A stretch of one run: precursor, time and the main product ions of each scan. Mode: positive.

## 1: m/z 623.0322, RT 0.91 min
strong (>30%): 477.9880 540.0045 558.0175 623.0314
medium (5-30%): 269.9370 289.9423 331.9552 351.9556 373.9675 393.9700 395.9687 413.9747 415.9714 455.9887 457.9875 475.9945 541.0106 559.0179
weak (<5%): 274.9308 287.9494 290.9263 311.9433 329.9521 349.9648 353.9578 416.9550 478.9839

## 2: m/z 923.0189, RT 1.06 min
strong (>30%): 301.1369 302.1331 923.0150
medium (5-30%): 258.9963 301.0760 443.9214 789.7077 789.9681

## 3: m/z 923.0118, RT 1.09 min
strong (>30%): 301.1383
medium (5-30%): 302.1370 404.0141 644.0154 669.0311 677.9761 789.9990

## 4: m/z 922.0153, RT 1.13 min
strong (>30%): 301.1380 922.0123
medium (5-30%): 302.1435
weak (<5%): 346.1542 547.9172 789.9946

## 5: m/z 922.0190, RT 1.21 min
strong (>30%): 922.0156
medium (5-30%): 301.1417 789.9990
weak (<5%): 302.1453 678.9513 678.9891

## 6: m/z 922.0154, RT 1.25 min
strong (>30%): 301.1406 922.0195
medium (5-30%): 302.1483 644.0118
weak (<5%): 756.3103 800.0833 824.2567

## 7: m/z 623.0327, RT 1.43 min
strong (>30%): 477.9911 540.0065 558.0179 623.0298
medium (5-30%): 269.9372 287.9499 289.9425 331.9517 333.9503 351.9596 353.9567 373.9619 393.9706 395.9641 413.9796 415.9719 455.9889 457.9851 475.9876 478.9871 541.0106
weak (<5%): 125.9911 291.9376 329.9534 416.9664 559.0215

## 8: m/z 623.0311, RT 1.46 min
strong (>30%): 477.9886 540.0062 558.0158 623.0322
medium (5-30%): 287.9475 289.9401 331.9552 351.9595 352.9497 353.9538 373.9625 393.9724 413.9732 415.9714 455.9870 457.9869 475.9920 541.0082
weak (<5%): 125.9895 245.9388 269.9360 291.9362 391.9745 395.9707 476.9975 478.9776 559.0215

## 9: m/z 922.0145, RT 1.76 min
strong (>30%): 922.0135
medium (5-30%): 301.1409 302.1375
weak (<5%): 256.9601 301.0509 319.1472 588.9360 612.0476 622.0325 677.8353 710.2711

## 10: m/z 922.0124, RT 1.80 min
strong (>30%): 301.1401 922.0147
medium (5-30%): 302.1431 644.0190
weak (<5%): 342.1671 380.0056 643.9885 697.6042 768.3816

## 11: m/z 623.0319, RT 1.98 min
strong (>30%): 477.9901 540.0054 558.0150 623.0331
medium (5-30%): 125.9907 289.9405 329.9585 331.9514 351.9547 353.9576 373.9635 393.9727 413.9779 415.9721 455.9847 457.9875 475.9947 478.9814 541.0048 559.0198
weak (<5%): 269.9367 287.9481 290.9271 291.9359 333.9503 349.9670

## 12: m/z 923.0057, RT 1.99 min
strong (>30%): 301.1410 923.0073
medium (5-30%): 302.1458 677.9561 677.9887 786.8267

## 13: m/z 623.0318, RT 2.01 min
strong (>30%): 477.9896 540.0066 558.0179 623.0303
medium (5-30%): 287.9422 289.9436 292.9289 329.9605 331.9515 333.9515 351.9586 353.9548 393.9688 413.9778 415.9720 455.9855 457.9877 475.9917 478.9803 541.0092
weak (<5%): 125.9897 245.9374 290.9266 311.9467 373.9602 395.9642 559.0214

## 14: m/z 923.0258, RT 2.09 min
strong (>30%): 301.1335 923.0150
medium (5-30%): 302.1496 312.1441 479.1175 493.3952 502.0646 552.0634 565.9573 657.9590 677.9648 683.0375 696.8965 789.9744

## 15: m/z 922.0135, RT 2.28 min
strong (>30%): 922.0106
medium (5-30%): 301.1354 302.1423 789.9988
weak (<5%): 644.0308

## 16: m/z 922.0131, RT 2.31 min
strong (>30%): 301.1374 922.0149
medium (5-30%): 301.0870 302.1443
weak (<5%): 303.1363

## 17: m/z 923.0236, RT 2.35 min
strong (>30%): 301.1432 923.0216
medium (5-30%): 302.1336 303.1469 590.2515 789.9882

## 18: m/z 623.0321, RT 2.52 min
strong (>30%): 477.9899 540.0076 623.0334
medium (5-30%): 287.9491 289.9421 290.9264 331.9531 351.9592 373.9642 393.9693 413.9761 415.9724 455.9900 457.9828 475.9935 541.0110 558.0170
weak (<5%): 125.9900 291.9437 311.9437 329.9607 353.9536 395.9646 478.9726 478.9918 559.0200

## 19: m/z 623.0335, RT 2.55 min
strong (>30%): 393.9680 477.9891 540.0065 558.0174 623.0321
medium (5-30%): 287.9485 289.9406 290.9307 331.9542 333.9481 351.9571 413.9777 415.9717 455.9866 457.9854 475.9948 478.9837 541.0056
weak (<5%): 168.0003 247.9305 269.9359 309.9508 329.9600 353.9546 391.9698 395.9651 416.9608

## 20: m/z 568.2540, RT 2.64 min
strong (>30%): 148.0032
medium (5-30%): 313.1967 331.2043 349.2057 353.1819 370.2080 371.1420 371.1917 389.2034 390.2072 407.1960 408.2179 478.1996 496.2024 514.2382 532.2303 533.2297 550.2565
weak (<5%): 205.0689 228.0239 321.2349 349.2386 408.1651 442.1916 478.1480 497.1874 515.2358 516.1927 551.2477

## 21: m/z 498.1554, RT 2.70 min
strong (>30%): 255.1096 256.1171 301.1181
medium (5-30%): 125.8973 130.0480 175.1174 180.0740 197.0878 228.0766 240.0917 241.0877 242.0958 245.0828 255.0477 257.0859 261.1181 277.0258 283.1170 299.0888 301.0562 302.1071 303.1276
weak (<5%): 153.0367 162.0385 187.0929 197.1238 213.1294 224.0527 227.1159 257.1165 259.1541 327.0815 334.1566 409.0601 412.1256

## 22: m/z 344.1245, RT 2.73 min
strong (>30%): 226.0863 229.0935 241.0946 257.0903 283.1053 284.0960 285.0864 327.0870
medium (5-30%): 120.0420 138.0580 198.0975 208.0545 212.1035 215.0700 231.1113 240.0955 253.0967 255.1121 256.1057 257.0559 258.0703 258.1033 265.0947 266.0770 268.0681 268.1021 269.0875 281.0935 286.0974 287.1056 298.0996 299.1075 301.1077 309.0908 319.1327 326.1059

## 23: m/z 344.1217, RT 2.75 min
strong (>30%): 229.0952 257.0939 283.1080 285.0860 327.0917
medium (5-30%): 105.0342 138.0535 164.0722 182.0814 198.0933 199.0925 212.1135 213.0797 224.0990 226.0891 227.0833 230.1122 237.0956 239.1196 241.0948 253.0951 255.1033 256.0992 258.0942 265.0993 268.0909 269.0740 282.0958 284.0515 284.1034 286.0958 287.1033 298.1230 301.1134 311.0956 326.0965

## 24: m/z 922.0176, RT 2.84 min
strong (>30%): 922.0181
medium (5-30%): 301.1350
weak (<5%): 142.9106 147.9912 301.0626 302.0805 302.1411 389.0200 458.1448 463.0570 527.0836 528.1561 588.2207 677.9855

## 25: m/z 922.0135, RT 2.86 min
strong (>30%): 922.0074
medium (5-30%): 301.1382
weak (<5%): 142.9390 276.1198 301.0650 302.1483 303.1252 327.1018 480.2076 497.0847 572.2422 590.2448 677.9861 695.7175 831.3000

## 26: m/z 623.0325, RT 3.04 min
strong (>30%): 477.9897 540.0057 623.0328
medium (5-30%): 125.9913 289.9404 311.9478 329.9579 331.9518 351.9599 353.9586 393.9678 395.9680 413.9746 415.9712 455.9851 457.9876 475.9926 478.9862 541.0117 558.0169
weak (<5%): 269.9386 287.9460 291.9372 292.9263 373.9675 391.9722 416.9601 559.0231

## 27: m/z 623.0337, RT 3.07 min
strong (>30%): 477.9886 540.0055 558.0169 623.0306
medium (5-30%): 269.9372 287.9499 289.9401 291.9373 329.9561 331.9554 333.9513 351.9591 353.9543 393.9697 413.9783 415.9742 455.9855 457.9817 475.9915 541.0051
weak (<5%): 245.9343 274.9306 311.9510 349.9670 352.9422 373.9686 395.9652 478.9817 602.0199

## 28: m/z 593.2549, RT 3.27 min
strong (>30%): 516.2079 534.2182 552.2298 570.2430
medium (5-30%): 498.1945 500.2311 517.1989 518.2163 532.2106 535.2294 536.2305 553.2238 554.2322 568.2411 571.2429 572.2454 593.2540
weak (<5%): 519.2233 535.1740 550.2162 552.1093 570.1232 573.2507 575.2542

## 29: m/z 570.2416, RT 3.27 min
strong (>30%): 550.2135 551.2148
medium (5-30%): 114.0726 175.9590 221.1553 260.9987 281.0465 300.9781 331.2310 343.1127 352.4037 424.1698 455.0547 470.2495 475.5237 482.0902 498.1940 503.1700 507.1490 512.1498 516.1747 518.2380 519.2106 532.2053 533.1802 534.2216 535.0645 536.1765 551.1378 552.1631 552.2355 553.2304 554.2123 567.6831 568.2279 570.2435

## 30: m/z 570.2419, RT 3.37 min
strong (>30%): 570.2393
medium (5-30%): 498.1994 516.2042 517.2061 534.2167 535.2324 550.2053 552.2300 553.2180 568.2139
weak (<5%): 250.9431 320.0583 375.0922 441.2314 470.2105 500.2093 514.1415 514.1976 518.2050 518.2517 521.1780 522.1896 531.1697 532.1806 534.1431 536.2328 548.1248 548.1646 549.2149 550.1401 552.1339 554.2393 556.2219 557.1968 567.2115 568.2798

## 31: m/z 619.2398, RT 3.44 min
strong (>30%): 255.1118 301.1171 540.0057
medium (5-30%): 256.1132 283.1052 302.1186 393.9696 413.9749 455.9872 475.9904 477.9898 558.0165
weak (<5%): 241.0963 257.1228 415.9690

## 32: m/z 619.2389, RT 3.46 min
strong (>30%): 255.1113 301.1179 477.9886 540.0083 558.0187
medium (5-30%): 241.0985 256.1163 283.1074 287.9449 289.9438 291.9385 302.1197 331.9536 333.9512 351.9585 373.9699 393.9658 395.9672 413.9746 415.9698 455.9874 457.9845 475.9963 478.9730 541.0038
weak (<5%): 227.1183 257.1225 269.9360

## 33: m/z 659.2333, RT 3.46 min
strong (>30%): 323.0997 341.1071
medium (5-30%): 147.1151 255.1169 256.0864 279.1114 281.0997 284.1161 301.0992 302.1072 317.2079 324.0855 342.1143 351.9890 377.1998 414.1118 437.1563 450.0669 457.1986 518.2024 518.2375 567.2181 584.2251
weak (<5%): 194.0869 209.0679 357.0831 363.0992 379.3135 398.0990 464.9758 548.9596 549.2006 566.1901 641.1704

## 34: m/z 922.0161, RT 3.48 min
strong (>30%): 922.0150
medium (5-30%): 255.1148 301.1421 302.1317 363.0900 410.1358 790.0219
weak (<5%): 138.0492 291.1058 297.0733 323.0635 331.0930 353.0691 416.2117 539.3071 552.7345 553.1414 570.2512 586.2330 618.1688 620.0642 780.6534 789.8773 789.9529

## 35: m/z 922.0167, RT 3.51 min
strong (>30%): 301.1377 922.0164
medium (5-30%): 301.1065 302.1464
weak (<5%): 370.0137 464.2683 493.2202 551.1069 604.0647 637.9960 733.8048 789.9913

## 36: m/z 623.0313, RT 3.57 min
strong (>30%): 477.9884 540.0067 558.0196 623.0325
medium (5-30%): 125.9908 289.9411 331.9554 351.9587 353.9561 393.9707 413.9775 415.9733 455.9895 457.9817 475.9899 541.0057
weak (<5%): 204.9752 269.9371 290.9280 291.9342 309.9485 329.9566 333.9485 354.9378 373.9655 395.9659 559.0228

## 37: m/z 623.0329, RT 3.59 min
strong (>30%): 477.9899 540.0068 558.0184 623.0319
medium (5-30%): 125.9884 287.9482 289.9442 290.9270 329.9594 331.9539 351.9607 353.9578 393.9701 413.9773 415.9716 455.9875 457.9888 475.9957 478.9803 541.0083
weak (<5%): 333.9433 391.9761 395.9728 416.9569 559.0190

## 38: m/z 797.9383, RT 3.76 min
strong (>30%): 460.2501 478.2604 496.2708 532.2925
medium (5-30%): 335.2353 461.2541 479.2645 480.2624 497.2744 514.2825 515.2858 533.2969 534.2949
weak (<5%): 462.2491

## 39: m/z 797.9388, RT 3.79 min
strong (>30%): 460.2508 462.2652 478.2596 479.2654 480.2737 496.2743 514.2853 532.2910
medium (5-30%): 255.2097 335.2342 336.2424 337.2538 353.2479 431.3105 461.2486 463.2628 464.2678 481.2725 497.2808 498.2848 499.2913 515.2932 516.2886 533.2731 533.2977 534.2998 536.2565 537.2631 538.2728 552.2281 554.2692 555.2721 556.2350 568.1906
weak (<5%): 338.2643 378.1711

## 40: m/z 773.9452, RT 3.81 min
strong (>30%): 462.2654 480.2757
medium (5-30%): 337.2502 463.2684 464.2666 481.2788 498.2867 499.2905 516.2970
weak (<5%): 338.2549

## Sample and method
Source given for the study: animalia
Acquired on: maXis
Preparation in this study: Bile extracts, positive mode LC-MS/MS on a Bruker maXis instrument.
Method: positive mode LC-MS/MS, maXis
Material: bile
Study: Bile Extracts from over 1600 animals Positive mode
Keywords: Bile Acids, Animals, Bile Salts
Accession: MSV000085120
